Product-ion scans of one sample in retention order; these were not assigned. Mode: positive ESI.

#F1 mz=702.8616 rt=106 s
* 90.9769,9
* 158.9637,16
* 226.9510,100
* 294.9383,7
* 362.9259,20
* 430.9127,5

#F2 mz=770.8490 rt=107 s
* 90.9771,9
* 158.9639,15
* 226.9510,100
* 294.9384,6
* 362.9253,26
* 430.9130,10

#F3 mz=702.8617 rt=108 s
* 90.9774,6
* 107.0398,3
* 158.9642,15
* 226.9296,7
* 226.9511,100
* 294.9389,6
* 362.9265,23
* 499.0220,4

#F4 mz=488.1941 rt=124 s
* 65.9516,3
* 92.0984,3
* 121.0317,27
* 196.0383,3
* 210.2667,4
* 316.1295,5
* 323.1127,11
* 337.3788,6
* 337.4121,6
* 344.1239,8
* 361.1296,7
* 362.1351,6
* 443.1363,100

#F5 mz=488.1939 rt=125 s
* 121.0317,24
* 293.1015,3
* 316.1307,4
* 323.1113,11
* 337.3498,2
* 337.3857,4
* 343.1165,3
* 344.1237,13
* 361.1267,6
* 362.1360,4
* 407.1127,2
* 425.1283,5
* 443.1364,100

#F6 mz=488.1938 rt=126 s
* 121.0318,29
* 293.1013,3
* 315.1218,3
* 323.1131,16
* 337.4120,3
* 343.1166,3
* 344.1242,15
* 345.1329,2
* 361.1275,7
* 362.1349,4
* 407.1125,2
* 425.1255,5
* 443.1362,100
* 463.8381,2

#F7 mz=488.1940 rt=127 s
* 121.0318,26
* 298.1200,2
* 316.1299,4
* 323.1117,19
* 344.1249,16
* 345.1335,3
* 361.1269,6
* 362.1360,3
* 407.1156,4
* 425.1266,5
* 443.1364,100

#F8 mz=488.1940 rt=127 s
* 121.0317,25
* 298.1180,2
* 316.1305,4
* 323.1118,19
* 343.1172,2
* 344.1256,16
* 361.1267,6
* 362.1354,4
* 407.1142,3
* 425.1263,4
* 443.1363,100

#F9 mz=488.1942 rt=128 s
* 121.0316,22
* 151.1691,2
* 298.1188,4
* 315.1221,2
* 320.0641,3
* 323.1118,14
* 337.3537,5
* 337.3901,4
* 344.1254,14
* 345.1307,4
* 361.1269,5
* 443.1359,100

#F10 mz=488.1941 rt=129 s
* 121.0319,30
* 130.9629,4
* 191.0454,4
* 301.7574,5
* 323.1114,22
* 337.3276,9
* 337.3641,10
* 344.1255,12
* 361.1255,7
* 443.1368,100

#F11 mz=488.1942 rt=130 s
* 70.9208,7
* 85.9597,7
* 121.0320,29
* 132.9763,8
* 315.1242,8
* 323.1114,23
* 337.3259,22
* 337.3653,14
* 344.1278,10
* 427.8227,11
* 443.1365,100

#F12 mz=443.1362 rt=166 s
* 121.0317,100
* 201.0898,7
* 298.1177,12
* 316.1305,10
* 323.1107,54
* 326.1154,9
* 337.2727,8
* 337.3074,17
* 337.3423,8
* 337.4102,8
* 344.1245,56
* 345.1324,10
* 361.1291,13
* 443.1352,83

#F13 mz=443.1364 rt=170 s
* 121.0318,100
* 239.0660,9
* 272.7964,8
* 298.1199,9
* 316.1276,12
* 323.1113,65
* 337.2947,13
* 337.3336,23
* 344.1229,39
* 345.1346,9
* 361.1277,19
* 362.1346,12
* 425.1250,9
* 443.1357,89

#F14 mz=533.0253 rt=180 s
* 90.8948,5
* 134.1501,5
* 163.0504,4
* 259.0028,24
* 288.0404,100
* 288.0731,6
* 320.0304,79
* 337.3434,10
* 337.3801,12
* 427.8619,7

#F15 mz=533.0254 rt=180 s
* 81.1090,4
* 198.0817,6
* 259.0018,15
* 288.0403,100
* 320.0305,74
* 390.0301,8
* 507.1133,6

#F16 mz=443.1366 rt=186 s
* 121.0317,100
* 298.1195,9
* 300.1355,7
* 316.1299,15
* 323.1118,60
* 326.1138,8
* 337.3324,12
* 337.3708,14
* 343.1186,15
* 344.1251,52
* 345.1302,9
* 361.1262,13
* 362.1345,11
* 443.1341,71

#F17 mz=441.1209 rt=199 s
* 69.0341,6
* 82.8666,5
* 121.0318,91
* 216.0771,10
* 321.0962,12
* 337.3583,8
* 337.3979,12
* 342.1081,13
* 343.1164,6
* 359.1105,6
* 360.1196,8
* 423.1100,6
* 427.8774,6
* 441.1209,100

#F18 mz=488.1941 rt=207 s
* 121.0317,28
* 185.1482,3
* 316.1277,5
* 323.1096,16
* 337.2685,7
* 337.3051,8
* 337.3637,4
* 344.1256,17
* 361.1279,4
* 407.1157,4
* 425.1203,4
* 443.1359,100

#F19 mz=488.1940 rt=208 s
* 59.9114,4
* 63.9361,4
* 82.8664,5
* 115.8457,5
* 121.0321,25
* 162.1693,5
* 323.1113,15
* 335.6813,6
* 337.3314,9
* 337.3697,10
* 344.1245,19
* 361.1272,8
* 443.1364,100
* 443.1954,9

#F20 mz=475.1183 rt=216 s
* 119.0523,9
* 229.0863,10
* 257.0798,7
* 265.0633,5
* 279.2450,5
* 293.0574,28
* 337.2634,6
* 337.2967,8
* 337.3538,6
* 349.0845,5
* 411.4264,5
* 413.0981,6
* 443.3470,5
* 475.1175,100

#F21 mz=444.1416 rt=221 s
* 121.0319,31
* 122.0352,9
* 123.0276,9
* 217.0809,5
* 324.1162,22
* 337.2755,7
* 337.3112,8
* 339.9204,5
* 343.1152,5
* 345.1282,17
* 362.1302,6
* 403.1358,100
* 426.1269,6
* 444.1362,44

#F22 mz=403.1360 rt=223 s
* 71.0031,3
* 118.9877,4
* 337.2682,8
* 337.3050,13
* 362.1308,17
* 403.1352,100

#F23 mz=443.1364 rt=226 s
* 121.0318,100
* 262.1078,10
* 288.0875,12
* 323.1118,64
* 337.2801,12
* 337.3188,13
* 344.1236,35
* 361.1290,11
* 362.1331,11
* 397.1770,16
* 398.1603,17
* 402.1256,18
* 425.1721,26
* 443.1342,21

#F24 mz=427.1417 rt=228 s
* 121.0318,100
* 187.1111,12
* 243.0995,9
* 247.1320,10
* 272.1392,9
* 277.1066,13
* 282.1239,8
* 300.1352,28
* 307.1159,35
* 328.1303,34
* 345.1323,9
* 346.1413,14
* 409.1849,8
* 427.1462,69

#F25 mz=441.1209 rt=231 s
* 69.0341,10
* 121.0318,100
* 194.7769,6
* 303.0483,12
* 321.0959,18
* 337.2909,16
* 337.3297,12
* 342.1090,9
* 359.1110,12
* 360.1178,12
* 375.7907,6
* 423.1148,8
* 423.1698,13
* 441.1211,53

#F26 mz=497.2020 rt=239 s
* 229.1579,8
* 249.1464,5
* 255.1371,6
* 257.1523,20
* 273.1475,16
* 285.1473,10
* 301.1436,29
* 329.1377,11
* 337.2874,8
* 337.3212,7
* 347.1476,20
* 365.1579,27
* 443.2779,14
* 497.1970,100

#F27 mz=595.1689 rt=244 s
* 127.0391,9
* 139.0385,11
* 247.0591,6
* 287.0535,10
* 299.0550,8
* 329.0649,38
* 337.2604,6
* 337.2934,8
* 383.0764,10
* 413.0867,25
* 425.0872,6
* 431.0971,38
* 449.1073,100
* 595.1647,14

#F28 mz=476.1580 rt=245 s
* 82.8953,5
* 137.0264,26
* 216.0775,7
* 315.1226,8
* 323.1119,100
* 337.3746,15
* 337.4101,9
* 343.1187,9
* 361.1269,21
* 371.2235,6
* 423.1106,63
* 441.1239,14
* 458.1625,10
* 459.1357,8

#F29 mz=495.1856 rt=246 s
* 203.1063,19
* 227.1429,10
* 233.1174,9
* 243.1375,25
* 245.1527,10
* 255.1369,11
* 271.1316,27
* 273.1480,20
* 289.1440,19
* 299.1279,13
* 317.1378,26
* 345.1336,24
* 363.1428,44
* 495.1801,100

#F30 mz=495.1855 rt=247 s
* 201.0903,13
* 203.1066,26
* 227.1416,9
* 243.1374,18
* 245.1527,10
* 255.1377,10
* 271.1326,35
* 273.1466,23
* 289.1429,16
* 299.1270,11
* 317.1393,20
* 345.1322,33
* 363.1430,50
* 495.1809,100

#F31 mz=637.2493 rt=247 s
* 178.0166,6
* 236.7853,7
* 337.2621,8
* 337.3293,10
* 440.1818,10
* 458.1918,86
* 528.9490,6
* 637.2493,100

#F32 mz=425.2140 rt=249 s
* 121.0318,100
* 200.0827,15
* 241.0857,8
* 252.1142,15
* 257.0447,8
* 265.0852,6
* 269.1174,8
* 275.0912,9
* 280.1096,25
* 298.1190,10
* 305.1014,62
* 326.1140,25
* 343.1166,8
* 407.1145,8

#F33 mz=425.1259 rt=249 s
* 121.0318,100
* 185.0952,7
* 200.0829,18
* 241.0855,7
* 252.1140,21
* 269.1180,8
* 275.0919,9
* 280.1088,22
* 298.1194,9
* 305.1014,58
* 326.1143,21
* 343.1165,7
* 407.1146,7
* 425.1309,53

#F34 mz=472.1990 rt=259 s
* 121.0317,20
* 243.1006,4
* 277.1066,3
* 299.1279,3
* 300.1350,6
* 307.1165,18
* 327.1219,3
* 328.1300,16
* 345.1327,7
* 346.1397,5
* 409.1308,4
* 427.1414,100

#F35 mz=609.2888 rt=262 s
* 301.0701,3
* 313.0696,4
* 325.0702,3
* 343.0804,22
* 367.0806,5
* 373.0899,2
* 397.0909,6
* 409.0909,3
* 427.1016,15
* 445.1119,34
* 463.1225,100
* 609.2904,5

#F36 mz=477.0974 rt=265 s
* 61.0112,6
* 69.0340,3
* 121.0317,100
* 212.0589,3
* 332.0793,3
* 349.0822,3
* 350.0905,12
* 357.0728,35
* 377.0774,3
* 378.0860,14
* 395.0887,7
* 396.0955,7
* 459.0878,3
* 477.0971,36

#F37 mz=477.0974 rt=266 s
* 61.0113,5
* 121.0317,100
* 121.1014,5
* 167.1065,4
* 293.0575,4
* 332.0814,5
* 349.0844,4
* 350.0921,12
* 357.0727,40
* 377.0800,5
* 378.0853,19
* 395.0891,7
* 396.0956,8
* 477.0980,45

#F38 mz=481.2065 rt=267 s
* 229.1582,4
* 243.1010,5
* 257.1530,31
* 267.1370,4
* 269.1526,4
* 275.1640,2
* 285.1480,100
* 303.1585,15
* 331.1537,15
* 333.1685,3
* 349.1642,20
* 445.2942,4
* 481.2023,51

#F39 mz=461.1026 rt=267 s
* 61.0112,8
* 121.0318,100
* 241.0859,5
* 299.1273,8
* 311.0674,9
* 334.0960,28
* 335.1044,7
* 341.0786,14
* 361.0820,7
* 362.0913,24
* 379.0935,14
* 380.1016,17
* 443.0916,11
* 461.1022,66

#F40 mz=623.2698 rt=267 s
* 164.0705,17
* 263.1043,7
* 305.1121,25
* 425.1671,9
* 442.1967,49
* 460.2071,91
* 468.1766,31
* 477.1042,8
* 486.1860,45
* 543.2587,18
* 561.2697,100
* 601.4463,6
* 605.2599,51
* 623.2656,61

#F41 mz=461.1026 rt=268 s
* 69.0341,7
* 121.0317,100
* 299.1281,6
* 311.0670,9
* 317.1734,8
* 321.0895,6
* 333.0880,8
* 334.0954,26
* 341.0781,13
* 362.0898,20
* 379.0926,12
* 380.1019,23
* 443.0889,8
* 461.1027,70

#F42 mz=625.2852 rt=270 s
* 166.0860,56
* 183.1126,10
* 305.1127,28
* 397.1740,17
* 425.1697,57
* 440.2145,10
* 442.1964,40
* 460.2065,19
* 468.1744,19
* 470.1942,10
* 472.2083,11
* 589.2670,11
* 607.2749,100
* 625.2838,73

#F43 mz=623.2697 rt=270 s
* 164.0704,23
* 181.0957,8
* 305.1122,58
* 425.1702,20
* 442.1967,45
* 460.2064,40
* 468.1759,57
* 470.1925,10
* 477.1033,8
* 486.1828,12
* 559.2513,9
* 587.2432,10
* 605.2593,68
* 623.2666,100

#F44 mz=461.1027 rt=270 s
* 121.0316,70
* 241.0862,8
* 298.1194,8
* 311.0706,10
* 321.3236,7
* 333.0899,11
* 334.0967,29
* 341.0811,11
* 362.0905,32
* 369.2082,7
* 379.0950,20
* 380.1035,14
* 443.0955,13
* 461.1027,100

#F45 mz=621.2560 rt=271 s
* 164.0704,4
* 198.1490,3
* 206.0806,11
* 305.1118,5
* 424.1496,10
* 428.8540,4
* 440.1790,7
* 442.1965,18
* 458.1919,87
* 468.1700,4
* 484.1707,13
* 575.2421,5
* 603.2439,14
* 621.2532,100

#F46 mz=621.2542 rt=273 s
* 183.1133,4
* 239.9889,3
* 307.3444,3
* 343.8954,3
* 375.2502,3
* 438.1639,4
* 440.1803,4
* 442.1965,31
* 458.1914,100
* 466.1560,4
* 484.1695,16
* 575.2458,5
* 603.2468,8
* 621.2531,85

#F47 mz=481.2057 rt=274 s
* 120.9291,9
* 137.0593,11
* 159.1161,13
* 172.9173,11
* 185.1323,11
* 216.9989,13
* 221.1545,14
* 257.1526,48
* 285.1479,100
* 303.1574,64
* 331.1531,23
* 349.1642,67

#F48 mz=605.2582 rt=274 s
* 275.0974,7
* 289.1900,17
* 307.0975,8
* 317.1129,22
* 422.1702,39
* 424.1805,9
* 440.1793,44
* 442.1964,21
* 450.1653,11
* 466.1606,15
* 468.1760,49
* 559.2476,9
* 587.2483,28
* 605.2567,100

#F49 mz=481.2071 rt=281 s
* 187.1103,3
* 215.1071,5
* 229.1574,6
* 243.0997,4
* 257.1533,31
* 267.1381,5
* 275.1629,5
* 285.1481,63
* 303.1588,31
* 331.1532,17
* 333.1665,3
* 349.1639,26
* 445.2910,6
* 481.2026,100

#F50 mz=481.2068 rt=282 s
* 187.1115,4
* 215.1064,6
* 229.1586,7
* 243.1009,5
* 243.1374,4
* 257.1532,31
* 267.1379,4
* 275.1639,6
* 285.1480,68
* 303.1585,32
* 331.1533,20
* 333.1697,3
* 349.1642,24
* 481.2041,100

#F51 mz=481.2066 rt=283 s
* 187.1109,3
* 215.1062,6
* 229.1583,6
* 243.1015,4
* 243.1375,4
* 257.1530,31
* 267.1375,5
* 275.1635,5
* 285.1479,70
* 303.1584,31
* 331.1531,19
* 333.1687,4
* 349.1635,23
* 481.2037,100

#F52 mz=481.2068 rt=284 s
* 137.0599,6
* 187.1114,5
* 215.1063,10
* 229.1585,6
* 243.0998,4
* 257.1530,48
* 267.1357,6
* 275.1624,6
* 285.1478,100
* 303.1588,46
* 331.1537,27
* 333.1694,4
* 349.1640,30
* 445.2917,5

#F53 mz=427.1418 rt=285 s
* 69.0341,5
* 71.0494,3
* 87.0443,5
* 125.0591,3
* 133.0316,31
* 151.0420,62
* 171.8322,3
* 205.1222,4
* 229.1229,4
* 247.1328,4
* 259.0965,7
* 281.1171,3
* 299.1302,5
* 427.1419,100

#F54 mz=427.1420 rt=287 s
* 81.0702,4
* 86.9377,4
* 97.8949,5
* 111.9217,4
* 117.0671,4
* 133.0315,29
* 151.0421,74
* 259.0957,9
* 307.2398,5
* 330.0668,5
* 337.4128,10
* 427.1408,100

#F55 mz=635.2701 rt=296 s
* 301.7323,5
* 313.2836,5
* 380.1977,7
* 382.2109,15
* 406.1760,12
* 408.1925,12
* 412.0581,7
* 426.2015,100
* 452.1794,30
* 456.2105,70
* 482.1902,63
* 587.2520,13
* 605.2592,66
* 635.2652,98

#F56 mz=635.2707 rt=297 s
* 380.1953,8
* 382.2125,20
* 406.1734,7
* 420.1879,3
* 426.2013,95
* 452.1821,12
* 456.2119,61
* 464.1822,3
* 482.1922,21
* 587.2467,8
* 605.1672,3
* 605.2598,60
* 617.2578,3
* 635.2677,100

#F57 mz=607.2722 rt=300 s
* 151.0269,2
* 329.0423,2
* 442.1966,100
* 468.1757,12
* 482.9134,3
* 525.3923,2
* 607.2802,25

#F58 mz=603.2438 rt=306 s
* 69.9630,2
* 89.1087,2
* 164.0700,7
* 220.7884,2
* 287.1256,2
* 396.1932,4
* 440.1802,36
* 442.1961,100
* 477.0614,3
* 480.1793,3
* 603.2410,41

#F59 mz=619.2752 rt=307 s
* 67.9901,2
* 147.8672,3
* 228.0930,3
* 239.0520,3
* 285.1205,4
* 408.1895,14
* 452.1808,100
* 482.1909,90
* 560.9455,3
* 589.2643,16
* 619.2709,73

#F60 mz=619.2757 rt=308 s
* 105.9742,3
* 125.0584,3
* 162.1178,3
* 239.7301,3
* 406.1747,3
* 408.1907,19
* 452.1808,100
* 482.1911,89
* 589.2717,15
* 619.2727,83

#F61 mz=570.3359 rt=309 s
* 86.0970,4
* 104.1071,76
* 184.0729,100
* 188.1634,3
* 240.0863,12
* 324.1921,3
* 370.2466,4
* 452.2387,16
* 465.4644,4
* 508.7610,3
* 534.3187,14
* 552.3310,17

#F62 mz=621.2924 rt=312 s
* 205.0211,3
* 305.1111,4
* 408.1895,4
* 424.1475,11
* 447.4919,4
* 452.1802,23
* 460.2017,3
* 466.1573,4
* 468.1725,3
* 482.1879,8
* 511.4937,3
* 591.1931,4
* 591.2802,67
* 621.2874,100

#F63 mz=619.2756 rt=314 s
* 132.9948,4
* 225.1845,4
* 285.1241,6
* 335.6689,5
* 381.1886,5
* 406.1716,5
* 408.1918,16
* 446.2224,4
* 452.1812,100
* 482.1915,97
* 589.2642,20
* 619.2687,70

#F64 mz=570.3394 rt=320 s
* 54.9435,3
* 82.8658,3
* 86.0973,4
* 104.1072,100
* 184.0730,94
* 218.1780,3
* 273.0213,4
* 296.7774,3
* 303.1653,4
* 337.6575,9
* 452.2379,17
* 552.3271,16
* 570.3422,22

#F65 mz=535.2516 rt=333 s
* 64.9053,4
* 94.9518,4
* 229.0324,4
* 265.1870,4
* 327.0495,4
* 337.1770,7
* 337.6573,9
* 337.6949,8
* 355.1867,40
* 373.1976,32
* 517.2396,42
* 529.4077,5
* 535.2567,100

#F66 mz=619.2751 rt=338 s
* 195.8050,4
* 200.1025,4
* 324.9982,4
* 337.7034,8
* 337.7472,12
* 362.8714,5
* 382.2110,19
* 421.7834,4
* 426.2014,100
* 456.2127,55
* 482.1899,5
* 548.2968,5
* 589.2639,45
* 619.2673,60

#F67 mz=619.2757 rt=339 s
* 56.9617,4
* 164.0703,5
* 216.0625,5
* 337.6993,7
* 337.7367,7
* 382.2118,24
* 394.1176,4
* 426.2006,100
* 456.2117,60
* 589.2656,60
* 619.2701,77

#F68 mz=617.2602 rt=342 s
* 50.0251,3
* 55.0226,3
* 96.9167,4
* 109.9869,4
* 130.9062,4
* 337.7282,7
* 337.7696,12
* 382.2119,21
* 426.2014,100
* 456.2126,55
* 475.8898,4
* 587.2484,48
* 617.2564,83

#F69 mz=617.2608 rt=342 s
* 129.1581,4
* 162.0552,4
* 262.0361,3
* 278.7038,4
* 337.7112,10
* 337.7527,8
* 376.4127,3
* 382.2121,28
* 406.3587,4
* 426.2012,100
* 452.1814,4
* 456.2122,50
* 587.2490,55
* 617.2555,75

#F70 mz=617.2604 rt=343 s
* 108.1124,8
* 169.0467,8
* 337.7213,15
* 337.7590,17
* 382.2121,23
* 426.2008,100
* 428.3949,11
* 455.0165,10
* 456.2135,52
* 499.9654,9
* 508.0123,8
* 528.6010,8
* 587.2496,60
* 617.2550,93

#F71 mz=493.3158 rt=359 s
* 75.9906,3
* 82.8710,5
* 178.9321,3
* 190.9013,3
* 273.1104,4
* 291.1609,4
* 305.1739,19
* 315.1585,5
* 337.7465,7
* 337.7869,9
* 428.4312,5
* 457.2933,5
* 475.3051,17
* 493.3202,100

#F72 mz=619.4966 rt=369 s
* 74.0969,13
* 130.8430,4
* 183.0331,4
* 219.1738,100
* 235.1621,4
* 259.8022,4
* 273.0773,5
* 283.0170,5
* 292.2636,33
* 337.7008,5
* 337.7349,8
* 337.7730,11
* 337.8488,4
* 428.4606,5

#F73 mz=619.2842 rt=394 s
* 65.0773,6
* 75.0773,7
* 176.9921,12
* 203.0518,9
* 258.0620,7
* 265.0078,40
* 283.0183,92
* 337.2730,43
* 337.7249,17
* 337.7635,19
* 428.4159,10
* 439.2203,72
* 457.2326,15
* 619.2813,100

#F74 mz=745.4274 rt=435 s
* 98.9844,9
* 173.0204,12
* 183.0047,5
* 194.8519,3
* 195.0015,3
* 226.2409,3
* 281.0401,4
* 337.6608,5
* 337.6954,5
* 337.7491,4
* 381.1234,3
* 411.3611,100
* 573.4900,11
* 688.0285,3

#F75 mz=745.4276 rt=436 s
* 81.0705,4
* 98.9844,7
* 127.0381,3
* 145.0499,3
* 173.0201,10
* 177.2227,3
* 183.0038,4
* 195.0025,3
* 281.0407,3
* 337.6642,5
* 337.7011,2
* 411.3609,100
* 573.4860,12
* 604.5330,3

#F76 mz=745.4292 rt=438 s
* 81.0700,4
* 95.0858,5
* 98.9845,7
* 127.0388,6
* 173.0211,12
* 183.0043,4
* 195.0024,9
* 246.0536,5
* 337.6638,8
* 337.7012,4
* 411.3609,100
* 573.4868,22
* 576.3388,4
* 604.5330,4

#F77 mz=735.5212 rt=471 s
* 59.0498,2
* 131.1068,7
* 177.0880,86
* 184.0734,3
* 193.1193,72
* 207.0988,21
* 209.1497,4
* 223.1296,100
* 239.1610,8
* 253.1407,19
* 269.1721,7
* 336.8914,3
* 402.0810,3
* 497.9361,3

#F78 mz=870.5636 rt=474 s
* 337.2731,14
* 338.2763,14
* 459.2157,3
* 519.2380,11
* 520.2454,8
* 531.2384,11
* 533.2531,5
* 548.2783,6
* 591.2588,11
* 592.2661,25
* 593.2751,6
* 594.2793,4
* 838.5438,3
* 870.5625,100

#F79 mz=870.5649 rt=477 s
* 337.2728,12
* 338.2760,11
* 459.2171,3
* 519.2368,9
* 520.2441,7
* 531.2381,10
* 533.2538,7
* 548.2772,5
* 591.2590,11
* 592.2655,25
* 593.2738,7
* 594.2781,5
* 838.5358,3
* 870.5618,100

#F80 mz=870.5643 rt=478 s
* 337.2728,10
* 338.2758,11
* 460.2232,2
* 519.2380,9
* 520.2466,6
* 531.2372,9
* 533.2529,5
* 548.2755,4
* 591.2588,11
* 592.2654,24
* 593.2733,9
* 594.2786,6
* 838.5485,2
* 870.5613,100

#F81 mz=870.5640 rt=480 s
* 337.2731,10
* 338.2762,8
* 459.2166,2
* 519.2389,9
* 520.2458,6
* 531.2363,10
* 533.2540,7
* 534.2570,3
* 548.2752,4
* 591.2590,12
* 592.2661,27
* 593.2734,9
* 594.2766,6
* 870.5618,100

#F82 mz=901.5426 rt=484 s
* 529.2195,3
* 545.2175,11
* 547.2307,4
* 562.2150,3
* 563.2267,38
* 573.2092,5
* 591.2259,8
* 605.2391,42
* 622.2383,19
* 623.2484,100
* 841.5220,9
* 873.5436,7
* 883.5327,3
* 901.5421,89

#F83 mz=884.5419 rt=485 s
* 473.1954,3
* 533.2179,18
* 534.2255,10
* 545.2175,33
* 547.2327,14
* 548.2376,5
* 562.2557,7
* 574.2198,4
* 605.2384,33
* 606.2456,27
* 607.2529,10
* 608.2576,8
* 852.5154,8
* 884.5421,100

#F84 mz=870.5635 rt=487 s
* 337.2731,3
* 338.2760,4
* 459.2189,3
* 519.2380,8
* 520.2467,6
* 531.2371,9
* 533.2512,7
* 534.2568,3
* 548.2775,4
* 591.2585,13
* 592.2655,27
* 593.2735,10
* 594.2783,6
* 870.5612,100

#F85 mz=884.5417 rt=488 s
* 474.2032,3
* 533.2174,18
* 534.2249,8
* 545.2174,34
* 547.2329,16
* 548.2362,7
* 562.2567,6
* 574.2202,4
* 605.2381,35
* 606.2449,30
* 607.2526,12
* 608.2576,11
* 852.5166,8
* 884.5414,100

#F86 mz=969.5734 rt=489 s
* 347.0941,5
* 627.2680,6
* 659.3600,19
* 667.2892,5
* 713.3361,9
* 731.3735,7
* 787.4458,5
* 801.4601,6
* 841.4929,12
* 881.5183,8
* 883.5024,57
* 923.5311,100
* 951.5637,21
* 969.5707,42

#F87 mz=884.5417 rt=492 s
* 474.2017,4
* 533.2179,15
* 534.2241,7
* 545.2174,33
* 547.2328,18
* 548.2361,10
* 562.2569,7
* 574.2146,4
* 605.2386,36
* 606.2448,30
* 607.2526,15
* 608.2579,13
* 852.5170,8
* 884.5411,100

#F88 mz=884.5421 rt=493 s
* 533.2170,15
* 534.2254,9
* 545.2176,31
* 546.2213,3
* 547.2327,18
* 548.2364,12
* 562.2568,7
* 574.2191,5
* 605.2381,39
* 606.2445,31
* 607.2545,19
* 608.2581,15
* 852.5157,7
* 884.5408,100

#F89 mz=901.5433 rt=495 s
* 545.2169,10
* 547.2273,5
* 562.2129,4
* 563.2266,40
* 573.2079,3
* 591.2189,13
* 595.2513,4
* 605.2379,33
* 622.2378,21
* 623.2474,100
* 745.6678,4
* 841.5101,4
* 873.5503,8
* 901.5402,66

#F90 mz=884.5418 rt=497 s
* 517.2199,5
* 533.2169,19
* 534.2250,9
* 545.2172,39
* 547.2326,19
* 548.2352,10
* 562.2590,5
* 574.2167,6
* 605.2378,41
* 606.2453,40
* 607.2520,16
* 608.2576,15
* 852.5135,7
* 884.5406,100

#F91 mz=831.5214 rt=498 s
* 371.1665,11
* 385.1827,12
* 519.2922,60
* 553.2968,11
* 578.3029,17
* 591.3136,29
* 647.3763,13
* 661.3884,12
* 662.3979,11
* 701.4203,11
* 702.4330,22
* 743.4314,100
* 813.5097,26
* 831.5157,36

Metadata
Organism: Podocarpus macrophyllus
Instrument: Orbitrap Fusion
Setting: botanical garden, adult live plants
Material: stem
Data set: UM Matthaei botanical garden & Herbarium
